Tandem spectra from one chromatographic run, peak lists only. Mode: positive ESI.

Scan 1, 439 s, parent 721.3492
105.0338 32
177.0909 47
178.0930 15
195.1367 10
203.0744 16
204.0804 28
205.0838 17
223.0990 15
232.0757 79
233.0781 17
245.0492 10
250.0862 100
250.9007 10
251.0914 36
254.1391 10
271.2580 10
337.1045 11
351.3015 10
360.2379 11
362.2041 12
365.1370 68
366.1310 10
381.2685 10
399.1755 10
584.3655 11
717.3490 11
719.4221 14
719.5013 18

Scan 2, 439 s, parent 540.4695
133.0862 9
177.1116 9
221.1392 3
265.1637 3
285.2778 10
327.2027 14
329.3037 6
523.4207 100
524.4236 35
525.4233 7

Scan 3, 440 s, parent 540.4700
133.0861 12
177.1119 12
221.1370 6
285.2787 7
286.2818 3
327.2018 19
328.2040 3
329.3047 10
523.4210 100
524.4241 29
525.4258 8

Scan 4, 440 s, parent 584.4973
133.0858 14
141.1608 6
156.0399 7
174.9018 6
177.1115 16
185.0174 6
201.0945 6
221.1396 6
236.1065 6
240.1533 7
265.1660 10
283.2671 11
285.2791 15
286.2865 7
293.2200 7
309.1860 18
328.2073 7
329.3065 12
342.1978 7
344.8399 6
353.2174 9
371.2311 32
523.4127 9
567.4479 100
568.4506 29
569.4630 21
570.4440 6
581.3740 10

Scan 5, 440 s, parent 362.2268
105.0330 59
123.0763 4
129.0338 4
143.1116 4
147.0027 4
158.1281 4
163.0752 100
163.1146 4
164.0792 34
169.0667 4
177.0686 25
178.0715 6
182.0894 4
202.0724 5
203.0754 18
204.0791 35
205.0808 9
209.1872 4
231.7822 4
232.0758 61
233.0750 13
243.0965 9
250.0849 62
251.0881 16
253.2651 4
323.1861 4
337.2119 10
341.1724 4

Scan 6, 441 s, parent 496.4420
133.0861 12
177.1127 12
221.1387 3
241.2521 3
283.1759 20
285.2790 10
329.3052 7
479.3951 100
480.3977 25
481.4012 5

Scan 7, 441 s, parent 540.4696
133.0863 20
175.0954 3
177.1124 12
197.2256 3
221.1387 7
241.2531 4
265.1665 5
283.1754 7
285.2779 11
327.2005 17
328.2003 4
329.3052 10
436.3677 3
479.3848 5
523.4213 100
524.4240 27
525.4221 5

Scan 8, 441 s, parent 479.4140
105.0709 11
109.1006 16
110.1039 10
116.0828 11
117.0915 17
133.0622 10
133.0844 79
134.0867 14
135.0869 10
139.1515 11
177.1138 42
178.1193 17
187.1519 10
195.1232 25
197.2270 22
221.1399 15
239.1480 21
250.1297 11
269.2537 12
270.2615 11
283.1744 100
284.1765 22
285.2771 45
296.2021 11
329.3058 11
391.3415 13
435.3575 14
477.3258 11

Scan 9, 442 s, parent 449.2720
133.0860 9
155.1798 3
171.1355 3
177.1109 8
195.1236 4
221.1330 5
239.1482 26
241.2534 3
285.2803 9
329.3057 4
369.2970 31
370.2990 6
435.3680 100
436.3667 5

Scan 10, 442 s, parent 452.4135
133.0861 16
177.1126 8
197.2281 3
239.1488 25
240.1520 3
285.2787 7
329.3059 4
435.3683 100
436.3708 26
437.3729 5

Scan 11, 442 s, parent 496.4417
133.0856 12
177.1119 16
221.1384 4
241.2498 3
283.1740 23
285.2775 13
329.2995 5
391.3341 3
435.3651 4
479.3936 100
480.3976 32
481.4017 7

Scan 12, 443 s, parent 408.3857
133.0858 16
177.1116 10
195.1228 36
285.2781 6
347.3167 3
391.3418 100
392.3451 25
393.3470 3

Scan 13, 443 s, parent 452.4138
133.0863 22
141.1665 4
177.1120 8
195.1241 4
197.2259 5
221.1379 5
239.1479 37
240.1559 5
241.2491 7
285.2780 8
329.3042 9
391.3419 3
435.3680 100
436.3702 34
437.3747 8

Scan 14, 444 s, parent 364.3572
97.1038 4
107.0716 5
111.1159 4
125.1335 3
127.1489 7
133.0862 30
141.1639 4
151.0962 100
152.1015 8
153.1047 3
197.2237 6
198.2290 4
241.2528 4
285.2784 8
287.2711 3
347.3151 96
348.3178 20

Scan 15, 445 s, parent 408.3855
95.0518 4
97.1039 5
111.1181 4
113.1328 5
133.0852 22
143.1045 5
151.0917 9
153.0886 5
177.1142 24
192.1846 4
194.9869 5
195.1218 51
196.1283 13
209.1384 4
241.2577 6
251.0510 7
257.2262 5
261.1473 5
266.9366 5
285.2791 7
287.2846 5
301.1846 4
313.2979 4
367.1862 6
369.3746 5
391.3415 100
392.3450 26
393.3474 10

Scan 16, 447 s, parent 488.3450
104.1389 6
107.0832 7
124.9895 8
131.0836 7
133.1013 11
148.9740 6
158.1081 6
177.1118 7
185.1175 6
195.1222 19
225.1320 7
233.1919 7
243.0893 7
254.8909 7
268.2733 6
284.2596 7
313.2672 7
321.2447 6
329.2188 12
357.2968 6
372.2920 6
391.3418 100
392.3444 36
393.3372 6
408.3762 10
455.3340 8
467.1489 6
486.4454 6

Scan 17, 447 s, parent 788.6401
109.1006 31
115.1159 46
118.0957 28
130.9766 27
135.0789 24
145.0375 27
167.1077 27
173.1536 100
174.1555 46
217.1699 26
231.1561 26
231.1925 39
251.1843 24
253.1133 24
290.2374 23
291.2218 23
365.1458 39
420.0637 23
445.2801 23
491.2943 31
503.2962 28
515.4384 24
550.3708 28
558.4980 24
560.1202 29
771.5595 24
772.5836 31
785.5560 31

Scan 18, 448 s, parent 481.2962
120.0818 34
123.1152 36
138.0940 33
141.1151 64
142.1144 42
146.9281 44
156.0996 39
169.1003 34
169.1236 33
189.1045 33
191.0617 33
193.1242 36
199.1258 44
235.2428 34
237.1770 33
283.2690 63
284.2698 34
308.0483 38
311.2075 34
334.2052 36
375.3250 33
397.1577 41
398.2029 34
429.3318 36
443.3470 36
461.3956 36
463.3563 36
466.3890 100

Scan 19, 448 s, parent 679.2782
109.1027 4
123.1205 4
124.0776 4
131.0722 3
164.0810 4
202.1052 4
205.1267 5
205.9733 4
267.1576 4
295.2630 5
335.1530 4
337.1044 42
337.1631 4
338.1103 16
339.1103 4
353.1898 4
353.2234 4
364.1468 4
365.1360 100
366.1404 16
369.2065 4
436.3140 4
454.3407 4
474.7428 5
482.7909 4
513.4379 4
677.3493 4
677.4586 8

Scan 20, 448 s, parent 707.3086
105.0316 4
107.0877 4
130.0408 4
133.0862 5
141.0900 4
163.0766 7
189.0936 4
208.1648 4
209.1298 4
217.1290 5
219.1993 4
245.0649 5
249.1372 4
254.1710 4
263.2399 4
265.1757 4
285.2159 4
339.2948 4
349.2216 4
365.1357 100
366.1393 23
367.1418 12
453.4185 4
458.7856 4
484.3810 4
525.4580 4
705.4017 5
705.4680 11

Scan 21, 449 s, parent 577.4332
89.0626 8
135.1172 8
147.1137 9
205.2035 9
261.1085 18
283.1545 11
284.1256 8
295.2004 9
299.1763 8
303.1926 9
305.1587 10
309.2799 100
310.2825 19
337.0981 19
365.1359 37
459.3691 12
496.4214 9
518.2816 8
539.4088 9
561.3820 12
568.8920 54
569.4033 26
569.9026 21
570.0073 10
571.3705 9
571.8686 14
574.3842 9
575.4069 13

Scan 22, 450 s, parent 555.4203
109.1048 8
163.2137 10
177.1171 8
193.1975 8
225.1857 8
262.1217 9
267.0016 8
301.1535 8
309.2797 100
310.2825 30
320.1765 9
338.2409 9
360.2531 10
413.2902 8
418.2442 8
435.2307 9
439.3467 10
458.1768 9
532.3486 10
538.3704 9
546.8882 62
547.3784 52
547.8797 15
549.3586 10
549.8635 16
551.3182 12
553.2710 22
553.3757 13

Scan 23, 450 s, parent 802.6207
133.0692 5
137.1294 5
261.2244 5
268.7099 5
277.2108 5
281.2708 6
283.2629 100
284.2677 24
285.2682 7
313.2064 5
327.2809 5
365.1300 7
365.9778 5
373.7090 6
380.2832 5
433.3578 5
443.3900 5
455.3468 5
457.3117 7
546.8875 5
551.3089 7
636.5627 5
641.9264 5
771.4625 6
785.5675 7
787.5625 8
799.5527 7
800.0441 10

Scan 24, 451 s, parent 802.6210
147.0968 7
160.0918 7
201.1510 8
265.1595 7
281.2441 8
283.2048 8
283.2635 100
284.2645 29
289.2155 7
319.2274 8
322.2397 8
337.2726 8
397.3281 7
409.1817 7
425.3697 7
437.3264 7
448.2977 8
457.3035 10
459.2627 8
463.3255 8
485.3455 8
488.3242 10
488.3742 12
615.3875 7
715.4609 9
741.5782 7
758.4138 7
785.5656 10

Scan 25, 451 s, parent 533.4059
113.0630 7
123.1183 8
133.0855 31
239.1496 9
245.0649 9
248.0901 7
275.1623 7
309.2799 100
310.2860 16
311.2839 11
313.2745 11
334.2852 7
399.7373 8
424.8122 7
435.3674 39
436.3726 31
452.3940 97
453.3995 26
455.4202 11
457.3506 82
481.2718 7
496.3887 7
524.8669 35
525.3734 38
525.8747 19
526.7167 8
527.8434 16
531.3380 15

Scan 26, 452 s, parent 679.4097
115.0548 3
119.0860 3
171.1178 3
225.0724 3
337.0216 5
337.1047 34
338.1058 6
351.2271 4
365.1353 100
366.1414 16
373.1865 3
457.3551 7
459.3588 3
537.2961 5
637.2971 12
638.3177 5
677.4648 4

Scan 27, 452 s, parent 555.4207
111.0814 37
133.0862 35
140.1516 35
141.1160 35
153.1231 35
210.1229 44
244.1103 35
265.1436 43
283.1559 68
309.2780 57
310.2856 35
371.1002 37
374.1012 34
393.2132 35
399.9282 35
403.2751 47
439.3396 46
473.3169 100
521.3773 38
522.3791 37
525.4079 43
534.7368 38
537.4332 38
539.3970 44
546.8810 41
552.3972 43
553.2733 82
553.3679 53

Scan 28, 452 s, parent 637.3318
96.0526 13
101.0598 11
107.0873 13
119.0860 11
130.0725 13
135.0835 12
141.1127 13
145.1021 13
147.1171 17
154.9936 12
161.1072 11
161.1299 11
169.0848 17
179.1049 13
221.0340 14
227.0487 12
239.0434 11
243.0804 13
251.0488 15
269.1729 13
277.0717 13
287.2104 12
300.1916 16
337.0240 100
337.1040 32
383.0331 14
518.3721 13
581.2366 63

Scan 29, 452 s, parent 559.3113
90.9753 40
145.1021 31
151.0780 38
158.9743 42
185.1283 35
209.0722 31
265.1354 32
265.1594 31
273.9597 37
277.1346 31
283.1533 100
301.1696 35
301.2156 35
302.1653 32
313.2872 35
322.2075 32
341.1981 31
353.2980 31
365.1224 31
411.3643 35
455.3351 34
479.3326 35
495.2861 35
523.8184 38
539.3948 52
540.4293 34
557.2394 32
557.3507 48

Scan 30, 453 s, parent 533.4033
97.0666 9
131.0835 11
133.0823 12
139.0710 9
155.1036 11
183.1319 10
201.1622 9
221.1404 8
309.2760 55
310.2825 13
313.2709 18
322.2896 10
435.3657 65
437.3776 9
450.2065 8
452.3948 100
453.3978 59
455.3976 11
457.3495 98
495.3215 8
498.3395 10
524.8669 17
525.3805 13
526.3743 9
531.2481 12
531.3258 16
531.3716 17
531.4498 10

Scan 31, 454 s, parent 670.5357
124.0821 3
133.0863 9
155.1125 3
163.0706 3
177.1115 6
179.1370 4
199.1231 3
221.1405 11
265.1628 6
283.1447 4
283.2631 100
284.1727 3
284.2653 43
285.2722 7
325.1992 5
365.1401 5
415.3441 6
420.8834 3
506.4102 3
521.4072 3
565.4397 3
569.3528 3
634.6984 3
653.4870 35
654.4801 10
655.4964 6
656.9954 3
658.9691 3

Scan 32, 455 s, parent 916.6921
107.0832 3
109.0695 4
133.0881 7
135.1137 3
149.1318 5
166.0224 3
174.0694 3
205.1040 3
247.9333 6
250.9144 7
299.9288 3
309.2791 100
310.2818 37
311.2867 6
321.9248 6
342.9250 4
423.3793 3
453.9523 7
472.9382 5
493.9290 4
543.9607 5
563.9698 4
565.9654 11
677.9770 7
789.9974 10
899.6296 8
900.6297 6
901.6447 4

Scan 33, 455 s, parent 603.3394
108.0896 33
109.1007 30
135.0444 30
142.9382 73
153.0862 34
157.1043 36
221.0726 30
228.1402 34
243.1731 33
254.2091 38
261.1095 59
308.7503 47
329.1685 45
333.3336 33
337.1065 32
359.0882 36
365.1349 100
367.2914 30
379.2566 33
422.3571 32
447.2839 30
455.3470 33
483.4466 32
484.3730 32
499.3558 60
559.1704 30
570.3828 33
601.3553 42

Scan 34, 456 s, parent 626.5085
95.0853 7
137.1341 6
153.0985 4
197.1361 4
211.1444 5
283.2626 100
284.2662 30
285.2668 7
319.2310 4
327.2103 3
327.2871 5
357.1955 4
545.4036 13
546.4053 7
609.4595 44
610.4595 8
611.4680 4

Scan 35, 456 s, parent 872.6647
95.0848 5
109.0674 4
133.0861 4
167.1437 4
177.1123 7
193.1257 4
217.2022 5
275.2019 4
309.2792 100
309.3794 4
310.1632 4
310.2799 39
311.2935 9
313.1818 4
327.1911 4
390.2383 4
438.2598 5
443.3315 4
455.2663 4
471.3483 4
618.4592 4
635.0239 4
650.9803 4
665.4647 4
745.3732 4
855.6031 11
856.6141 7
857.6328 4

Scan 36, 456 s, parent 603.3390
107.0071 35
133.0885 36
142.9368 33
177.1203 42
189.1319 32
195.0674 35
195.1229 33
204.1568 33
227.8100 43
233.1752 33
259.1559 32
261.1120 52
265.1077 32
265.1660 41
271.1534 35
292.1681 43
310.2402 36
327.2126 35
335.1982 32
365.1388 100
393.2290 32
411.3580 57
443.2897 32
483.3698 49
565.8285 38
567.4518 33
573.7113 33
601.4404 39

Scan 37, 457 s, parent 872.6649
109.1048 3
133.0829 7
177.1122 4
193.1975 4
276.2054 3
284.1860 3
309.2782 100
310.2816 16
495.3305 4
855.6002 14
856.6151 6
857.6070 4

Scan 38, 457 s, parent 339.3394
92.0557 7
101.0598 6
105.0316 6
113.1349 6
125.0918 6
126.0989 6
129.0913 6
139.1121 10
141.1632 11
149.1299 6
153.1287 10
163.0761 8
164.1481 7
181.1578 15
205.1930 14
209.1913 9
223.2120 6
224.2171 7
237.2169 10
237.9309 7
255.7106 6
265.2490 7
303.1719 6
303.3076 30
304.3011 10
307.6820 6
321.3142 19
337.1057 100

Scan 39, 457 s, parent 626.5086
133.0848 10
135.1021 5
155.1001 4
177.1134 9
199.1258 6
205.0242 4
215.1472 4
245.0400 4
265.1368 4
281.2075 4
283.2626 79
284.2675 11
289.2966 4
294.1833 5
295.1595 4
307.2428 6
309.2779 5
311.2601 5
331.2205 4
348.2191 6
501.3876 5
545.4014 100
546.4048 31
546.7156 4
547.4106 7
595.4287 5
609.4566 19
623.4388 7

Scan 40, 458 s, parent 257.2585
103.0759 100
104.0923 13
109.1011 21
111.0804 28
113.0990 23
115.0769 15
115.1081 13
117.0899 67
121.1003 35
125.0954 28
131.1062 34
136.1203 16
139.1097 29
139.1413 13
145.1220 37
149.1326 34
153.1253 24
159.1384 32
167.1416 20
172.1440 16
173.1531 19
174.1060 13
177.1599 17
185.1581 13
187.1705 28
201.1826 18
215.1994 18
219.2119 25

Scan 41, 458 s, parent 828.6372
105.0723 4
133.0875 4
173.1541 10
177.1133 4
231.1978 4
309.2788 100
310.2827 21
353.3011 3
551.3041 4
561.3042 3
811.5799 19
812.5783 15
813.5837 3
826.6331 3

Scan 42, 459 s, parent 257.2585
89.0588 12
97.0637 9
101.0590 21
103.0748 100
109.1005 18
111.1173 8
113.0941 9
117.0905 22
121.1019 15
123.1172 14
125.0955 24
131.1056 18
139.1106 12
145.1199 9
149.1302 12
153.1281 11
159.1375 20
160.1421 8
163.0760 9
163.1446 14
167.1422 14
173.1545 18
177.1623 9
187.1673 11
201.1850 11
219.2122 17
220.2124 12
237.2210 20

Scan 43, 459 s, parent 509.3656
97.1019 33
107.0811 21
113.0947 21
121.0992 23
123.0388 21
177.1122 21
195.1367 38
197.0763 32
197.1109 24
201.1254 22
215.1208 20
217.1435 23
234.1675 23
239.2342 47
253.1014 45
257.2469 44
283.1733 26
307.2496 25
347.0847 23
381.1948 21
420.2633 21
467.8022 21
474.3701 34
493.3470 23
493.4167 38
494.4259 24
506.3567 54
507.3611 100

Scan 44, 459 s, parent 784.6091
111.0803 4
133.0868 6
137.1340 3
191.1908 3
221.0783 3
287.0824 4
307.2601 4
309.2784 100
310.2821 17
313.2063 5
335.2951 4
337.1025 4
441.3599 4
526.3091 3
573.4206 4
749.5402 4
767.5513 17
768.5629 8
769.5566 6
781.4410 3
781.4893 3
781.5543 4
782.5698 5

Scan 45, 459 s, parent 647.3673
92.9640 19
114.1565 18
131.9865 19
195.0572 27
199.1202 22
239.0849 41
243.1203 46
250.1134 29
265.1724 19
287.1410 39
310.1541 33
327.1613 22
337.1025 82
365.1320 26
383.2085 25
455.3269 20
483.3625 19
527.3914 100
528.3971 38
543.3878 20
567.4431 58
602.4184 63
603.4115 30
607.4226 24
625.4399 44
644.4294 20
645.4302 24
645.4911 20

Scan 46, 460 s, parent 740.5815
99.0432 4
124.1174 4
265.1634 4
309.2786 100
310.2822 29
311.2889 6
353.3064 4
441.3530 4
616.4464 5
723.5247 17
724.5339 12
725.5305 4
737.3976 8
738.3989 4
738.4786 4

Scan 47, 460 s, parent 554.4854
125.1362 6
133.0851 10
134.0851 6
146.0738 5
177.1139 10
207.0304 5
211.1415 6
211.2425 6
221.1338 12
239.2360 5
265.1592 7
284.2831 5
299.2929 10
301.2018 7
313.1993 7
327.2008 28
328.1972 8
343.3208 8
347.2996 6
366.1223 5
504.3316 6
527.9904 12
537.4350 100
538.4382 46
539.4420 16
551.4151 8
551.4548 7
552.3881 7

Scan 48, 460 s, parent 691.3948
109.1006 11
124.0842 10
157.0997 10
243.1156 16
287.1447 15
295.9524 10
337.1000 17
347.2181 11
380.2754 10
392.2793 15
467.3552 10
527.3893 13
527.5839 10
528.4291 23
571.4185 100
572.4244 18
573.4333 12
587.4118 10
589.4276 12
590.4423 12
591.4250 14
611.4791 13
612.4710 17
677.4706 10
677.5482 11
689.3053 14
689.4196 13
689.4538 21

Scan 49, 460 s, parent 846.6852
115.1136 23
116.1150 27
117.0929 20
133.0852 21
163.0740 22
173.1527 76
174.1523 23
175.1307 25
179.0730 20
215.0247 25
231.1962 100
235.1513 22
249.1968 21
250.2053 23
281.1374 21
289.2405 27
347.2763 35
363.2557 22
365.1392 37
449.3085 23
465.3287 23
647.4441 24
808.0002 25
829.6244 40
830.6215 54
831.5222 22
843.6517 25
844.5598 22

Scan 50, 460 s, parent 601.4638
107.9676 28
111.1160 28
124.0798 30
133.0880 29
143.1069 35
155.1818 28
165.0885 28
177.1149 29
179.1103 28
188.1160 28
245.1489 34
261.1119 55
282.1818 47
285.2259 29
339.3058 29
365.1344 100
366.1397 34
481.3328 30
485.3411 29
527.9036 29
569.8840 31
592.9269 80
593.4210 45
593.9234 44
594.4199 33
596.4139 29
598.4918 39
599.4802 38

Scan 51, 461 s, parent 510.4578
133.0858 20
177.1115 16
179.1130 4
195.1231 4
211.2421 6
239.1518 4
255.2694 3
283.1750 44
284.1801 6
285.1905 3
299.2939 7
343.3201 8
344.3224 4
449.3859 3
493.4098 100
494.4136 39
495.3637 4
495.4150 10

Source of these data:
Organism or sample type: Homo sapiens
Instrument: maXis
Run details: material: skin swab
Project: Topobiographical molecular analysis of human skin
